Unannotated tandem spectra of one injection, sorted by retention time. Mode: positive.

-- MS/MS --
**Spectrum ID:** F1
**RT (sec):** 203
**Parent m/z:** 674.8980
mz,INTENSITY
133.0872,0.180
177.1115,0.155
283.1841,0.082
305.1526,0.095
327.2050,0.072
349.1814,0.138
393.2125,0.102
437.2383,0.082
438.2382,0.070
481.2620,0.093
525.2895,0.075
655.3876,0.102
663.8936,0.342
664.3984,0.212
664.9030,0.080
665.4014,0.067
666.3724,0.513
666.8754,0.277
667.3786,0.108
671.9203,0.070
672.4101,1.000
672.9132,0.728

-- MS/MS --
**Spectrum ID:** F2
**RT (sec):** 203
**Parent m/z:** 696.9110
mz,INTENSITY
131.0692,0.123
133.0857,0.277
175.1028,0.120
177.1109,0.113
219.1247,0.120
261.1281,0.167
327.2042,0.147
349.1820,0.220
393.2100,0.160
437.2333,0.220
481.2572,0.223
482.2685,0.137
507.2678,0.143
525.2900,0.283
569.3174,0.153
666.3767,0.197
685.9070,0.263
686.4132,0.283
688.3877,0.213
688.8955,0.190
694.4222,1.000
694.9237,0.880

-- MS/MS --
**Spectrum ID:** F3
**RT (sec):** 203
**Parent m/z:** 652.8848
mz,INTENSITY
95.0507,0.112
133.0865,0.484
177.1140,0.208
195.1238,0.194
199.0989,0.099
239.1502,0.107
243.1205,0.124
269.1410,0.149
393.2093,0.112
437.2335,0.352
481.2674,0.119
482.2590,0.114
525.2928,0.149
580.3342,0.129
611.3556,0.117
641.8799,0.444
642.3862,0.268
642.8901,0.159
644.3607,0.454
644.8569,0.238
650.3974,0.948
650.8947,1.000

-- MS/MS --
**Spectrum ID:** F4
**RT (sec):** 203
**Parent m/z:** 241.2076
mz,INTENSITY
99.0451,0.308
99.9951,0.338
101.0636,0.308
123.0861,0.323
123.1181,1.000
154.1255,0.461
159.0613,0.400
165.1334,0.415
181.1337,0.446
189.0885,0.461
193.1037,0.415
196.1686,0.323
201.1143,0.692
203.0275,0.323
206.0899,0.385
217.0753,0.400
221.1482,0.569
223.0564,0.323
225.1099,0.354
230.0887,0.354
232.0864,0.385
239.1172,0.354

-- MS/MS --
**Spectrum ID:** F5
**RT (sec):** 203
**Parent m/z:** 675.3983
mz,INTENSITY
133.0863,0.407
155.0703,0.115
177.1115,0.198
199.0968,0.123
243.1252,0.101
261.1328,0.123
305.1574,0.132
349.1848,0.167
393.2097,0.145
394.2094,0.098
437.2370,0.252
481.2592,0.169
525.2874,0.120
655.3792,0.118
663.8948,0.231
664.3974,0.449
666.3750,0.480
666.8761,0.402
667.3788,0.147
672.4120,1.000
672.9112,0.761
673.4128,0.471

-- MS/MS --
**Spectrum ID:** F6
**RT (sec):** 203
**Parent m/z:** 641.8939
mz,INTENSITY
133.0892,0.510
167.1013,0.451
177.1091,1.000
192.0801,0.471
217.1092,0.588
261.1334,0.549
277.0745,0.471
287.1453,0.471
293.1972,0.530
299.0680,0.471
313.0927,0.745
334.7144,0.490
371.1789,0.510
393.2075,0.883
437.2419,1.000
481.2664,0.883
525.2889,0.628
529.5216,0.471
632.6658,0.628
633.3704,0.647
633.8761,0.784
634.3693,0.451

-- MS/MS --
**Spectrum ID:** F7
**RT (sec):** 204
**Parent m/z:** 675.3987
mz,INTENSITY
133.0867,0.268
177.1130,0.087
239.1469,0.091
261.1315,0.143
305.1578,0.196
349.1849,0.137
393.2112,0.104
437.2371,0.241
481.2599,0.139
525.2859,0.076
613.3402,0.081
655.3802,0.109
663.8979,0.334
664.4025,0.354
666.3734,0.465
666.8752,0.237
667.3806,0.171
667.8743,0.079
672.4094,1.000
672.9116,0.684
673.3306,0.077
673.4117,0.396

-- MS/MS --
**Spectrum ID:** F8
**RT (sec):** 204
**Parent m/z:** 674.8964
mz,INTENSITY
131.0736,0.035
133.0867,0.115
217.1009,0.050
243.1217,0.036
261.1298,0.064
305.1557,0.076
349.1855,0.047
393.2075,0.040
437.2341,0.063
481.2595,0.131
525.2908,0.113
655.8737,0.035
663.8948,0.239
664.4001,0.120
664.8978,0.075
665.4055,0.066
666.3745,0.145
666.8705,0.174
667.3779,0.061
672.4095,0.566
672.9100,0.511
674.8868,1.000

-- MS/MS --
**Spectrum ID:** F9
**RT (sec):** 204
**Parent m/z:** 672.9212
mz,INTENSITY
113.0607,0.190
131.0727,0.156
133.0864,0.745
134.0891,0.202
177.1126,0.354
199.1007,0.186
217.1045,0.171
244.1266,0.224
261.1326,0.403
349.1847,0.308
393.2094,0.396
437.2399,0.380
481.2603,0.498
482.2601,0.160
525.2855,0.224
526.2898,0.258
569.3164,0.228
663.8953,1.000
664.3961,0.608
666.3694,0.753
666.8746,0.677
667.3812,0.258

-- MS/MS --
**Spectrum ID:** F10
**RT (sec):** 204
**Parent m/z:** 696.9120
mz,INTENSITY
89.0611,0.168
133.0867,0.513
137.0598,0.142
195.1240,0.199
217.1012,0.190
283.1761,0.217
305.1567,0.199
327.2022,0.155
349.1835,0.155
437.2356,0.195
459.2676,0.164
461.2443,0.173
525.2901,0.159
595.3301,0.150
677.3959,0.177
685.9178,0.433
686.4124,0.235
686.9160,0.265
688.3855,0.535
688.8790,0.372
694.4190,1.000
694.9260,0.699

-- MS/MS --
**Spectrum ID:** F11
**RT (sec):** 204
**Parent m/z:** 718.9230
mz,INTENSITY
133.0865,0.124
177.1142,0.081
181.0492,0.134
199.0939,0.057
243.1264,0.074
261.1301,0.086
288.1569,0.060
305.1541,0.070
343.1111,0.057
349.1770,0.089
393.2077,0.064
437.2376,0.071
481.2630,0.096
525.2804,0.070
569.3116,0.061
707.9241,0.106
708.9293,0.057
710.3903,0.093
710.9094,0.097
716.4341,0.487
716.9391,0.333
718.9131,1.000

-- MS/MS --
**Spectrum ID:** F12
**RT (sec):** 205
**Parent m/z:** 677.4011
mz,INTENSITY
133.0862,0.205
155.0686,0.081
177.1115,0.114
261.1252,0.110
305.1558,0.086
343.0955,0.095
349.1796,0.086
365.1351,0.110
371.2258,0.151
393.2061,0.134
394.2175,0.076
437.2376,0.156
481.2585,0.216
482.2564,0.075
525.2856,0.097
666.3761,0.266
666.8730,0.192
667.3787,0.072
674.3571,0.194
674.8869,1.000
675.3874,0.786
675.8904,0.417

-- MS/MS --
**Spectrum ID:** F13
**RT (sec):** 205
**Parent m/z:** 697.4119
mz,INTENSITY
131.0704,0.090
133.0857,0.371
155.0725,0.106
177.1111,0.199
243.1218,0.090
305.1599,0.085
375.1975,0.121
393.2081,0.137
419.2286,0.077
437.2370,0.186
481.2621,0.169
525.2874,0.096
569.3150,0.077
677.3918,0.153
685.9106,0.225
686.4146,0.192
686.9093,0.078
688.3871,0.277
688.8874,0.201
694.4227,0.850
694.9241,1.000
695.4203,0.356

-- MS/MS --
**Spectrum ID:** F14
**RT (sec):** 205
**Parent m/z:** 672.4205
mz,INTENSITY
133.0869,0.277
181.0509,1.000
182.0523,0.150
199.0576,0.234
219.1241,0.153
285.1163,0.182
325.0888,0.150
331.1689,0.197
343.1035,0.748
344.1067,0.153
349.1867,0.241
393.2107,0.387
437.2338,0.237
481.2658,0.230
482.2568,0.146
525.2919,0.208
653.3395,0.157
655.3821,0.142
663.8958,0.369
664.3964,0.266
664.8956,0.201
666.3694,0.321

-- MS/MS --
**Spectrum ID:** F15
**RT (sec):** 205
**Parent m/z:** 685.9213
mz,INTENSITY
133.0863,0.796
177.1134,0.515
181.0512,0.379
239.1474,0.602
261.1321,0.495
283.1768,0.291
287.1473,0.350
305.1565,0.291
331.1757,0.330
349.1854,0.369
375.2039,0.495
393.2138,0.282
437.2336,0.485
438.2381,0.495
481.2594,1.000
495.5304,0.291
566.8337,0.340
677.3878,0.747
677.8916,0.447
678.4105,0.359
678.8915,0.379
682.8796,0.398

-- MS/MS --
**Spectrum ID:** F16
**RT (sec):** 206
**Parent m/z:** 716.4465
mz,INTENSITY
131.0691,0.371
133.0848,1.000
175.0940,0.472
177.1129,0.314
181.0511,0.427
243.1190,0.393
251.0996,0.337
262.1473,0.314
365.1371,0.460
371.2256,0.371
393.2122,0.506
437.2448,0.640
481.2651,0.786
525.2875,0.348
569.3082,0.393
586.9653,0.326
613.3467,0.404
673.2488,0.460
707.9248,0.696
710.4027,0.764
710.8951,0.472
714.3932,0.337

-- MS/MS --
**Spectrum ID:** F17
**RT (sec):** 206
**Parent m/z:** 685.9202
mz,INTENSITY
111.0451,0.363
133.0871,0.815
137.0591,0.257
173.0776,0.274
175.0948,0.283
177.1142,0.469
195.1224,0.292
199.0986,0.310
239.1501,0.292
261.1304,0.274
283.1769,0.328
287.1466,0.398
375.2071,0.301
393.2106,0.425
435.2227,0.257
437.2323,1.000
591.3014,0.292
677.3989,0.947
677.8901,0.274
678.3899,0.451
683.8760,0.425
684.3947,0.283

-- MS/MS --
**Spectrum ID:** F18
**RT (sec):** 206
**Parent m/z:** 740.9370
mz,INTENSITY
133.0870,0.220
177.1104,0.156
217.1052,0.101
283.1861,0.111
331.1776,0.148
393.2154,0.095
437.2371,0.132
463.2575,0.093
481.2648,0.175
525.2926,0.101
569.3077,0.098
699.3851,0.198
729.9390,0.148
730.4437,0.190
730.9402,0.095
732.4012,0.101
732.9103,0.114
733.4163,0.106
738.4526,1.000
738.8607,0.095
738.9464,0.818
739.2172,0.098

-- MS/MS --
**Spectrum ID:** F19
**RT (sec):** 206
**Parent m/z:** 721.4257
mz,INTENSITY
133.0856,0.349
137.0594,0.077
173.0769,0.079
181.0520,0.143
217.1050,0.073
243.1295,0.079
261.1288,0.088
283.1736,0.068
349.1798,0.095
375.2039,0.097
393.2085,0.095
415.2529,0.070
482.2560,0.077
696.3781,0.075
696.8723,0.106
710.4009,0.174
710.9069,0.125
718.3811,0.354
718.4565,0.072
718.9104,1.000
719.4128,0.619
719.9172,0.438

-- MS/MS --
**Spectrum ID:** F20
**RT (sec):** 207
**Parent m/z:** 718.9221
mz,INTENSITY
133.0859,0.125
151.0967,0.060
166.0877,0.053
177.1137,0.085
199.0958,0.047
283.1764,0.060
287.1417,0.049
305.1563,0.107
343.1027,0.050
349.1852,0.062
375.2030,0.058
393.2113,0.066
437.2322,0.056
481.2591,0.045
525.2883,0.052
707.9236,0.104
708.4149,0.088
710.4026,0.134
710.8997,0.118
716.4343,0.645
716.9367,0.360
718.9122,1.000

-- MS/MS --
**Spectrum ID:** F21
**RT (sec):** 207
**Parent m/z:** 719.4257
mz,INTENSITY
133.0869,0.288
177.1121,0.126
181.0459,0.090
217.1095,0.078
283.1717,0.064
287.1493,0.090
305.1570,0.101
349.1834,0.164
393.2131,0.130
437.2379,0.125
481.2599,0.167
525.2896,0.132
681.3601,0.067
699.3998,0.064
707.9236,0.168
708.4233,0.154
708.9174,0.148
710.4033,0.213
710.9011,0.160
716.4358,1.000
716.9350,0.791
717.4389,0.285

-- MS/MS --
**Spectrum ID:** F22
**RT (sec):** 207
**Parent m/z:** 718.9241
mz,INTENSITY
111.0454,0.053
133.0867,0.225
177.1128,0.086
239.1518,0.053
261.1325,0.050
283.1751,0.046
305.1576,0.109
349.1816,0.070
393.2117,0.145
419.2260,0.046
437.2350,0.078
481.2600,0.101
482.2670,0.072
525.2885,0.113
707.9193,0.158
708.4210,0.141
708.9224,0.073
710.3950,0.152
710.9025,0.077
711.4030,0.066
716.4343,1.000
716.9398,0.682

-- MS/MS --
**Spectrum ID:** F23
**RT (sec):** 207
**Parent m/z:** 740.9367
mz,INTENSITY
95.0498,0.094
131.0718,0.130
133.0858,0.277
155.0708,0.179
177.1125,0.166
269.1357,0.104
283.1780,0.130
305.1569,0.147
397.2321,0.101
481.2554,0.215
507.2807,0.098
526.2938,0.182
614.3365,0.114
697.2361,0.098
710.4117,0.137
721.4092,0.104
729.9254,0.127
730.4396,0.182
732.4159,0.104
738.4520,0.645
738.9517,1.000
739.2226,0.101

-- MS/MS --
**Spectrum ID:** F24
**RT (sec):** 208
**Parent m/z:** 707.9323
mz,INTENSITY
99.0435,0.184
133.0869,1.000
134.0887,0.179
177.1123,0.432
181.0480,0.326
239.1497,0.221
243.1290,0.268
283.1810,0.205
284.1761,0.237
287.1480,0.253
305.1570,0.368
349.1847,0.310
365.1351,0.421
366.1363,0.216
393.2086,0.216
414.1439,0.205
437.2341,0.316
481.2639,0.384
525.2829,0.232
699.4066,0.558
699.9059,0.337
704.8794,0.179

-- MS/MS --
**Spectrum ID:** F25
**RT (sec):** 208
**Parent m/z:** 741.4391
mz,INTENSITY
133.0884,0.147
155.0729,0.128
261.1345,0.106
283.1745,0.125
327.2044,0.103
349.1825,0.150
371.2318,0.169
463.2510,0.116
481.2679,0.122
525.2909,0.287
697.3591,0.106
718.8963,0.106
729.9321,0.125
730.3888,0.159
730.4492,0.109
730.9390,0.100
732.9012,0.106
738.3723,0.106
738.4493,1.000
738.9496,0.560
739.2216,0.191
739.4538,0.222

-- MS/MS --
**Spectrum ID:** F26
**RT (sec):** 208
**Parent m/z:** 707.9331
mz,INTENSITY
131.0694,0.250
133.0858,1.000
177.1117,0.600
219.1321,0.260
221.1452,0.250
239.1506,0.400
261.1340,0.320
276.1618,0.290
279.0370,0.260
283.1569,0.290
305.8448,0.270
349.1787,0.610
365.1347,0.650
393.2085,0.310
419.2306,0.260
481.2678,0.450
481.3214,0.320
525.2898,0.580
637.3450,0.330
699.4157,0.520
699.9064,0.300
706.3970,0.360

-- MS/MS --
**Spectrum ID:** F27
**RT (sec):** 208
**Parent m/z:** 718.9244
mz,INTENSITY
111.0435,0.086
133.0860,0.426
155.0707,0.122
177.1131,0.139
181.0494,0.092
261.1385,0.122
287.1481,0.084
343.1027,0.084
349.1849,0.142
393.2088,0.111
437.2361,0.165
481.2621,0.186
525.2889,0.100
569.3182,0.173
707.9224,0.162
708.4233,0.108
708.9299,0.097
710.3976,0.178
710.9033,0.178
711.4053,0.075
716.4373,1.000
716.9368,0.789

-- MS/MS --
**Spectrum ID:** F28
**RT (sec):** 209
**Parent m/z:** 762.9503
mz,INTENSITY
91.0458,0.075
113.0586,0.093
133.0865,0.183
217.1082,0.105
243.1212,0.080
349.1831,0.085
393.2077,0.075
419.2332,0.093
437.2307,0.168
438.2372,0.083
525.2922,0.125
569.3120,0.093
679.3561,0.088
701.3866,0.080
721.3984,0.090
751.9438,0.143
752.4415,0.083
755.4193,0.083
759.4701,0.090
760.3895,0.085
760.4585,1.000
760.9642,0.704

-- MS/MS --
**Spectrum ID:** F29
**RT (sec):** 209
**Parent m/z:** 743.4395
mz,INTENSITY
133.0863,0.045
177.1134,0.054
217.1034,0.047
239.1434,0.034
287.1485,0.037
305.1567,0.048
393.2095,0.076
419.2224,0.039
437.2391,0.051
481.2649,0.066
505.2524,0.033
525.2852,0.056
570.3172,0.034
701.4286,0.038
732.4150,0.144
732.9178,0.062
739.9507,0.041
740.3968,0.192
740.9236,1.000
741.4269,0.950
741.5130,0.036
741.9287,0.432

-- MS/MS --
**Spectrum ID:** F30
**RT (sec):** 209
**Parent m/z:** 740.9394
mz,INTENSITY
111.0440,0.100
133.0871,0.283
177.1124,0.216
287.1434,0.078
305.1581,0.113
331.1761,0.086
349.1826,0.071
393.2119,0.100
437.2363,0.096
438.2426,0.116
481.2626,0.090
482.2669,0.094
525.2852,0.119
526.2867,0.081
729.9330,0.187
730.4339,0.203
732.4112,0.232
732.9109,0.073
733.4282,0.087
738.4467,1.000
738.9486,0.870
739.2184,0.097

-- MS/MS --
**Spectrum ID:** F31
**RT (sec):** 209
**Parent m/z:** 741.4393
mz,INTENSITY
133.0867,0.138
137.0592,0.037
177.1115,0.090
178.1169,0.034
283.1746,0.032
287.1469,0.034
305.1524,0.058
349.1862,0.037
393.2085,0.051
437.2329,0.092
481.2620,0.090
525.2894,0.072
613.3434,0.036
729.9343,0.157
730.4380,0.069
732.4110,0.105
732.9144,0.103
733.9172,0.039
738.4482,0.477
738.9506,0.624
739.4524,0.325
741.4288,1.000

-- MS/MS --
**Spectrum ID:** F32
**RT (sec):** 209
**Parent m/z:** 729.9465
mz,INTENSITY
111.0456,0.196
120.0850,0.148
133.0869,1.000
177.1071,0.206
199.1016,0.148
261.1279,0.185
327.2043,0.185
331.1723,0.201
349.1845,0.180
393.2057,0.190
437.2296,0.159
459.2824,0.164
503.3149,0.153
551.2936,0.164
565.2921,0.164
591.2939,0.164
721.4233,0.376
721.9205,0.265
722.4284,0.217
726.8884,0.169
727.3912,0.164
728.3909,0.185

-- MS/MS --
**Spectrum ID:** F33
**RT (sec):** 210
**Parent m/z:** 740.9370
mz,INTENSITY
113.0618,0.044
133.0862,0.263
261.1315,0.068
287.1487,0.046
305.1612,0.087
335.1824,0.050
349.1849,0.122
375.2041,0.052
393.2081,0.057
437.2367,0.054
463.2535,0.051
481.2631,0.120
507.2838,0.047
525.2846,0.163
569.3171,0.079
729.9341,0.140
730.4373,0.149
732.4122,0.116
732.9163,0.077
733.4154,0.084
738.4489,1.000
738.9511,0.656

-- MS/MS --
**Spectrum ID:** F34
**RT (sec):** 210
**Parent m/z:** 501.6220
mz,INTENSITY
199.0970,0.132
221.1440,0.097
243.1158,0.107
261.1305,0.111
305.1526,0.083
327.1628,0.088
349.1835,0.151
353.1854,0.116
393.2139,0.164
415.2589,0.090
432.2758,0.086
437.2341,0.285
481.2637,0.236
488.9450,0.188
489.2803,0.100
489.9553,0.120
493.9318,0.137
494.2842,0.602
494.9558,0.155
495.9406,1.000
496.2694,0.350
499.9630,0.171

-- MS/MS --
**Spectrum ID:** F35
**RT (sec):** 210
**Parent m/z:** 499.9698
mz,INTENSITY
133.0870,0.169
256.1721,0.082
283.1804,0.091
327.2008,0.087
349.1811,0.304
426.2188,0.084
437.2362,0.331
481.2657,0.247
486.9558,0.129
488.9474,0.444
489.2764,0.193
489.9437,0.091
492.9716,0.100
493.9301,0.147
494.2879,0.318
494.9548,0.151
495.2954,0.198
495.9415,1.000
496.0443,0.100
496.2783,0.320
496.6078,0.167
496.9417,0.229

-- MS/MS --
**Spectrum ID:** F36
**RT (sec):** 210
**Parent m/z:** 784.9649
mz,INTENSITY
133.0857,0.359
175.1014,0.097
177.1113,0.134
261.1337,0.178
283.1741,0.114
305.1516,0.138
331.1700,0.094
349.1862,0.134
437.2330,0.208
481.2630,0.282
525.2940,0.121
569.3182,0.107
613.3423,0.208
741.4026,0.097
751.3704,0.111
773.9669,0.104
774.4611,0.262
774.9778,0.117
775.4622,0.114
776.9551,0.134
782.4705,1.000
782.9745,0.842

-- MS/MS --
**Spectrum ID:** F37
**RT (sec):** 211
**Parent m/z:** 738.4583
mz,INTENSITY
113.0605,0.243
133.0867,1.000
177.1140,0.544
187.1171,0.213
217.1047,0.178
305.1540,0.183
369.2242,0.260
437.2337,0.320
459.2825,0.189
481.2664,0.349
482.2690,0.178
525.2942,0.586
526.3008,0.172
569.3120,0.225
611.3182,0.172
613.3355,0.189
729.9324,0.408
730.4376,0.296
730.9429,0.172
732.4185,0.361
732.9153,0.503
734.0291,0.201

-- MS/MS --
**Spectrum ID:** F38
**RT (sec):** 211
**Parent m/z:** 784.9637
mz,INTENSITY
133.0874,0.262
208.1472,0.109
287.1488,0.117
305.1601,0.121
393.2109,0.180
394.2126,0.133
419.2358,0.121
423.2892,0.113
438.2385,0.129
459.2740,0.176
463.2595,0.141
481.2626,0.152
569.3146,0.129
592.2908,0.117
613.3418,0.152
744.4016,0.141
776.9382,0.137
782.2673,0.117
782.3996,0.129
782.4773,1.000
782.9777,0.613
783.2520,0.199

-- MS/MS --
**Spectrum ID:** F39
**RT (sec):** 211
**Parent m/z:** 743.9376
mz,INTENSITY
111.0452,0.045
133.0860,0.307
177.1120,0.049
283.1771,0.046
327.2008,0.057
331.1763,0.070
353.2146,0.064
371.2311,0.047
385.1703,0.053
393.2098,0.051
437.2391,0.047
438.2425,0.051
463.2477,0.047
481.2589,0.078
569.3168,0.051
732.4072,0.074
740.4019,0.066
740.9258,0.530
741.4272,0.546
741.9298,0.155
742.4355,0.054
743.9313,1.000

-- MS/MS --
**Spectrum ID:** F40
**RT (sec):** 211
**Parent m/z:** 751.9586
mz,INTENSITY
133.0868,0.204
177.1142,0.104
195.1259,0.054
239.1449,0.073
261.1328,0.087
283.1713,0.098
305.1533,0.110
320.1739,0.064
349.1787,0.079
371.1675,0.067
393.2021,0.114
477.2281,0.079
481.2647,0.062
526.2824,0.056
536.7380,0.052
573.2947,0.054
648.7189,0.058
744.4366,0.060
748.9178,0.077
749.3742,0.071
750.3934,0.054
751.9512,1.000

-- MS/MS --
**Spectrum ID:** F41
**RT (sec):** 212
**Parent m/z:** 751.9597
mz,INTENSITY
114.0601,0.359
123.0376,0.321
133.0855,1.000
157.0891,0.346
177.1116,0.538
213.1099,0.346
221.1412,0.321
300.2072,0.436
319.1821,0.321
349.1743,0.346
350.1953,0.474
437.2316,0.436
449.2443,0.321
525.2858,0.679
569.3165,0.602
647.3524,0.346
678.9287,0.321
701.4044,0.333
743.4232,0.833
743.9324,0.385
744.4467,0.372
750.3956,0.667

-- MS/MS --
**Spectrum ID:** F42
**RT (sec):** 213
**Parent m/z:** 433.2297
mz,INTENSITY
107.0502,0.442
131.0494,0.426
133.0488,0.107
147.0816,0.214
149.0597,0.206
157.0666,0.091
159.0812,0.169
187.1139,0.271
188.1136,0.102
213.1335,0.118
283.1703,0.094
305.1614,0.107
307.1690,1.000
308.1725,0.166
319.1652,0.080
349.1769,0.429
350.1834,0.110
361.1816,0.319
362.1837,0.126
379.1877,0.096
380.1971,0.078
431.2130,0.091

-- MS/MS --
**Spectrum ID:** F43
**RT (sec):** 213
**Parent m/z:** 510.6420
mz,INTENSITY
95.0505,0.275
133.0865,0.630
177.1117,1.000
221.1372,0.370
239.1492,0.471
243.1212,0.210
249.1472,0.210
269.1354,0.225
283.1738,0.391
284.8288,0.217
313.1617,0.210
327.2008,0.478
371.2327,0.246
372.8877,0.217
376.2096,0.246
415.2507,0.377
439.2478,0.254
459.2831,0.326
495.9693,0.225
496.2876,0.326
503.3064,0.428
507.3103,0.442

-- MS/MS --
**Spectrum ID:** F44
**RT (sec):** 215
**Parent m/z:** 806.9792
mz,INTENSITY
91.0496,0.074
111.0461,0.107
113.0622,0.227
133.0865,0.588
173.0803,0.093
243.1257,0.137
393.2108,0.107
409.2628,0.093
437.2366,0.079
439.2516,0.101
481.2615,0.123
525.2889,0.191
569.3111,0.238
570.3290,0.115
614.3429,0.077
639.3746,0.104
679.3483,0.109
796.4821,0.148
798.4614,0.142
798.9487,0.087
804.4859,0.951
804.9924,1.000

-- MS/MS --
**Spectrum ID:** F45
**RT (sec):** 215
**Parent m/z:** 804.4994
mz,INTENSITY
131.0704,0.179
133.0859,1.000
134.0899,0.189
157.0841,0.138
177.1094,0.163
195.1021,0.184
221.1374,0.214
239.1480,0.138
283.1719,0.184
305.1613,0.220
349.1898,0.209
435.2219,0.153
481.2629,0.153
525.2865,0.189
526.2839,0.168
569.3119,0.163
570.3223,0.143
571.6155,0.158
613.3418,0.281
795.9845,0.163
796.4843,0.158
796.9744,0.255

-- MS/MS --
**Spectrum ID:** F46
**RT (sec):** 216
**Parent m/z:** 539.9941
mz,INTENSITY
133.0863,0.668
177.1116,0.403
221.1407,0.191
239.1500,0.145
265.1637,0.195
283.1799,0.183
284.1814,0.129
331.1702,0.187
343.1988,0.162
351.2056,0.158
358.2136,0.178
371.2242,0.261
415.2566,0.253
459.2821,0.232
503.2964,0.133
509.9962,0.174
519.5046,0.158
536.9915,0.133
537.3080,0.191
538.3045,0.311
538.3351,0.199
539.9864,1.000

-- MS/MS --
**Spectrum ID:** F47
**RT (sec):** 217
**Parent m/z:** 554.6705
mz,INTENSITY
133.0862,1.000
177.1127,0.487
201.1160,0.199
219.1179,0.161
221.1371,0.246
239.1474,0.220
283.1756,0.364
284.1772,0.178
327.2023,0.229
329.1004,0.161
371.2253,0.191
415.2545,0.203
431.2563,0.305
459.2826,0.212
525.3067,0.174
540.3108,0.153
547.9863,0.212
551.3375,0.360
551.6682,0.263
552.0040,0.174
552.6273,0.326
552.9911,0.335

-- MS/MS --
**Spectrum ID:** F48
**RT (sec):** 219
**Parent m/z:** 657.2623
mz,INTENSITY
103.0540,0.034
107.0508,0.053
110.0699,0.035
149.0608,0.048
153.0550,0.103
161.0180,0.041
161.0609,0.063
181.0507,1.000
182.0537,0.056
195.1076,0.051
199.0645,0.044
283.0769,0.056
297.1459,0.052
307.0943,0.045
321.1474,0.051
322.1533,0.049
322.1976,0.038
337.1029,0.044
339.1584,0.072
340.1698,0.073
343.1032,0.311
613.3313,0.038

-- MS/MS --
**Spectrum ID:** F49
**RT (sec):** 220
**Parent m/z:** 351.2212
mz,INTENSITY
126.9830,0.412
131.0864,0.431
134.0991,0.412
241.1320,0.412
265.0947,0.392
267.1606,0.451
275.1518,0.431
289.1703,0.373
295.2023,0.373
298.0787,0.471
310.1469,0.373
332.7169,0.412
335.1799,0.275
341.1246,0.412
349.1949,1.000

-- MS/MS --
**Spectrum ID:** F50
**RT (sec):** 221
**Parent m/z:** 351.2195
mz,INTENSITY
123.9478,0.070
135.0747,0.048
181.0802,0.050
245.0812,0.046
285.1443,0.048
294.0780,0.043
295.1613,0.050
297.1731,0.048
308.0985,0.046
315.1578,0.041
316.1736,0.048
331.0471,0.048
331.1826,0.048
333.2191,0.036
335.1557,0.053
335.1855,0.038
349.1572,0.043
349.1965,0.118
351.2154,1.000

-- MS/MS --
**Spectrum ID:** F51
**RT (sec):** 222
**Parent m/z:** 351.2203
mz,INTENSITY
105.0679,0.286
171.0722,0.329
183.0998,0.357
191.1417,0.329
199.0445,0.414
209.1278,0.300
220.1796,0.286
223.0950,0.300
229.0766,0.329
244.0428,0.300
244.1671,0.300
261.0671,0.457
267.1562,0.529
267.2094,0.314
267.9314,0.357
298.1439,0.286
317.1823,0.286
317.2103,0.286
320.1063,0.414
333.1014,0.329
337.0975,0.357
349.1987,1.000

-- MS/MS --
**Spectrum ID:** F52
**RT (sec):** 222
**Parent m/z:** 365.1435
mz,INTENSITY
109.0627,0.588
117.0650,0.559
139.0360,0.559
143.1093,0.617
153.0488,0.647
166.0955,0.735
181.0481,0.559
209.8717,0.647
215.1405,0.706
243.0935,0.824
244.0987,0.647
249.1096,0.677
254.0668,0.647
268.1332,0.617
280.1408,0.706
309.2023,1.000
317.2209,0.794
323.2191,0.677
347.3141,0.735
362.1982,0.706
363.0955,0.588
363.2205,0.647

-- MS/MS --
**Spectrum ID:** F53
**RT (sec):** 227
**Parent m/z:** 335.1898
mz,INTENSITY
91.0572,0.465
105.0352,0.837
111.0796,0.442
141.1302,0.488
149.0610,0.930
161.0583,0.442
170.9499,0.465
173.0646,0.535
175.1054,0.488
183.0733,0.488
189.0857,0.442
201.0972,0.488
203.1067,0.558
211.1119,0.511
231.0910,0.628
251.1218,0.465
257.1594,0.535
261.1472,0.511
287.0905,0.604
291.0767,0.558
317.1725,0.744
333.2128,1.000

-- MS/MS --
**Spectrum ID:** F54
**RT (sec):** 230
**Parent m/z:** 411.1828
mz,INTENSITY
98.1024,0.050
159.0863,0.037
165.0210,0.035
173.1352,0.035
177.0947,0.037
197.0076,0.038
199.0808,0.034
199.1351,0.035
217.0845,1.000
218.0886,0.189
220.0792,0.034
223.0801,0.046
223.1335,0.035
245.1363,0.051
273.1339,0.034
299.1127,0.037
311.1285,0.037
335.1764,0.035
355.1150,0.035
376.2675,0.042
394.2204,0.038
409.2191,0.064

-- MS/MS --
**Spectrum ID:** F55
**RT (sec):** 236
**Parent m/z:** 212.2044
mz,INTENSITY
105.0352,0.156
106.0851,0.051
106.9634,0.045
107.0868,0.041
132.0820,0.049
141.0924,0.039
149.0608,0.058
149.1314,0.041
154.9682,0.055
158.0574,0.045
177.0960,0.033
193.1258,0.037
194.1245,0.039
202.1248,0.051
212.2010,1.000

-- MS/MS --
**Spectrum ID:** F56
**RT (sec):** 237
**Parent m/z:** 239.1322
mz,INTENSITY
105.0344,0.472
106.0364,0.078
123.0441,0.023
163.0760,1.000
164.0791,0.114
165.0799,0.026

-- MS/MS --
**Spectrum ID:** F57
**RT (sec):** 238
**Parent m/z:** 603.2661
mz,INTENSITY
141.1136,0.079
161.0911,0.087
183.1029,0.083
195.0757,0.095
211.1321,0.095
227.1008,0.079
261.1105,0.151
262.1102,0.111
269.1106,0.083
295.0826,0.095
335.1545,0.087
357.1944,0.099
365.1348,1.000
365.2180,0.151
366.0790,0.091
366.1382,0.313
367.1379,0.103
403.1759,0.087
414.3096,0.091
453.0318,0.095
543.0896,0.087
600.6321,0.083

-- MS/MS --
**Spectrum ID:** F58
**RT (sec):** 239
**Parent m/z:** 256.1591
mz,INTENSITY
105.0339,0.211
106.0382,0.033
117.0895,0.024
163.0759,1.000
164.0793,0.116
239.1270,0.051

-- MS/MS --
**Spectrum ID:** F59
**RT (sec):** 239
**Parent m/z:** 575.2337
mz,INTENSITY
105.0311,0.093
111.0808,0.127
124.0761,0.085
161.0356,0.081
163.0755,0.081
182.0767,0.102
209.1493,0.089
211.1494,0.089
226.0593,0.097
226.9480,0.085
229.1156,0.085
245.1185,0.102
261.1086,0.623
327.2135,0.182
335.1617,0.106
336.9111,0.089
337.1032,1.000
338.1080,0.318
429.2860,0.089
454.1411,0.085
556.6746,0.085
567.8140,0.106

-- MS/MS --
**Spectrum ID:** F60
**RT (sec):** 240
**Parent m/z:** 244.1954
mz,INTENSITY
100.0786,0.047
107.0867,0.045
125.0947,0.063
133.1039,0.053
143.9977,0.043
147.1134,0.045
151.1118,0.045
163.1477,0.238
171.0975,0.043
173.1304,0.047
180.1742,0.293
181.1589,0.179
181.1809,0.077
198.1860,0.077
199.1872,0.045
200.9844,0.049
208.1715,0.112
209.1576,0.053
217.1191,0.045
226.0981,0.051
226.1801,1.000
227.1820,0.179

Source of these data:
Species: Homo sapiens
MS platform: maXis
Study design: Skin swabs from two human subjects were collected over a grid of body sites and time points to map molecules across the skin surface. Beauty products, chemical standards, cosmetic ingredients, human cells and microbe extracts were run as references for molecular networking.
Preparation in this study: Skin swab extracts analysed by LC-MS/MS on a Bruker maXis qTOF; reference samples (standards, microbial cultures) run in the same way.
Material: skin swab
Study: Topobiographical molecular analysis of human skin
